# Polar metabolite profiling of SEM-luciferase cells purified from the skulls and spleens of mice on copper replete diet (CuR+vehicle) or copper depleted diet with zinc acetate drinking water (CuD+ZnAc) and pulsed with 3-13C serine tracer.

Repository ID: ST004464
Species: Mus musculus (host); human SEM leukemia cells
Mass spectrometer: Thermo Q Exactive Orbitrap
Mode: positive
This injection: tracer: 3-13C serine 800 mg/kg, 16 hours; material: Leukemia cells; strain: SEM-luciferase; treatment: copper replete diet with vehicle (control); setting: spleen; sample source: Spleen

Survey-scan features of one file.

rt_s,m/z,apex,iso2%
762,257.000,1.8e5,-
762,128.107,9.0e4,-
762,386.143,8.9e4,-
763,429.363,1.1e5,-
765,449.312,1.7e5,-
768,250.032,1.4e6,-
768,598.034,7.8e5,-
768,255.091,2.2e5,-
768,422.013,1.9e5,-
768,581.007,1.5e5,-
768,390.940,1.1e5,-
768,988.389,1.1e5,-
769,404.987,7.1e5,-
769,602.990,2.0e5,-
769,243.152,1.2e5,-
769,396.177,9.8e4,-
770,562.960,6.4e5,-
770,189.134,5.5e5,-
770,585.926,2.2e5,-
770,643.909,1.7e5,-
770,988.685,1.7e5,-
771,604.970,7.0e5,20
771,567.913,3.1e5,-
771,152.056,2.9e5,-
771,988.801,2.3e5,-
772,580.971,2.2e5,-
772,933.753,1.4e5,-
774,444.006,6.0e5,-
774,371.003,3.0e5,-
774,364.049,2.7e5,-
774,988.565,2.4e5,-
774,331.016,2.4e5,-
774,119.085,1.6e5,-
774,312.264,9.9e4,-
774,118.090,9.8e4,-
775,366.048,1.1e6,-
775,621.661,1.3e5,-
775,392.985,9.4e4,-
775,170.081,8.7e4,-
776,988.742,2.0e5,-
777,307.065,2.1e5,-
778,119.085,1.7e5,-
779,259.106,1.3e5,-
781,988.506,2.0e5,-
781,382.111,1.3e5,-
781,723.480,9.1e4,-
782,254.102,1.0e5,-
783,988.625,1.3e5,-
785,455.055,3.5e5,-
785,162.131,1.2e5,-
786,933.861,1.3e5,-
786,118.090,1.0e5,-
791,144.101,1.2e5,-
792,367.075,1.0e6,-
792,164.920,1.6e5,-
792,119.085,1.6e5,-
792,162.008,1.4e5,-
792,136.112,1.1e5,-
793,142.947,1.3e5,-
793,827.892,1.1e5,-
796,234.978,1.0e5,-
796,710.476,9.7e4,-
797,180.065,9.8e4,-
798,142.938,1.5e5,-
799,179.034,1.6e5,-
802,507.970,4.3e5,-
802,165.087,2.4e5,-
802,176.102,1.8e5,-
802,117.113,1.2e5,-
802,333.072,1.0e5,-
803,216.629,1.2e5,-
803,118.081,1.1e5,-
804,164.929,8.7e4,-
812,710.045,4.1e5,-
812,429.264,3.0e5,-
812,463.978,1.8e5,-
812,457.295,1.7e5,-
812,487.184,1.4e5,-
812,343.243,9.4e4,-
813,171.076,8.8e4,-
815,380.111,1.1e6,-
815,366.022,7.2e5,-
815,361.019,4.6e5,-
815,247.178,3.1e5,-
815,322.043,2.8e5,-
815,325.147,2.1e5,-
815,287.050,2.0e5,-
815,463.070,1.4e5,-
815,618.040,1.3e5,-
815,441.109,1.3e5,-
815,785.046,1.1e5,-
815,380.318,1.0e5,-
815,409.123,1.0e5,-
815,422.013,9.2e4,-
815,184.060,9.0e4,-
816,194.044,1.3e6,-
816,660.138,2.8e5,-
816,681.069,2.5e5,-
816,84.044,2.3e5,-
816,176.033,1.8e5,-
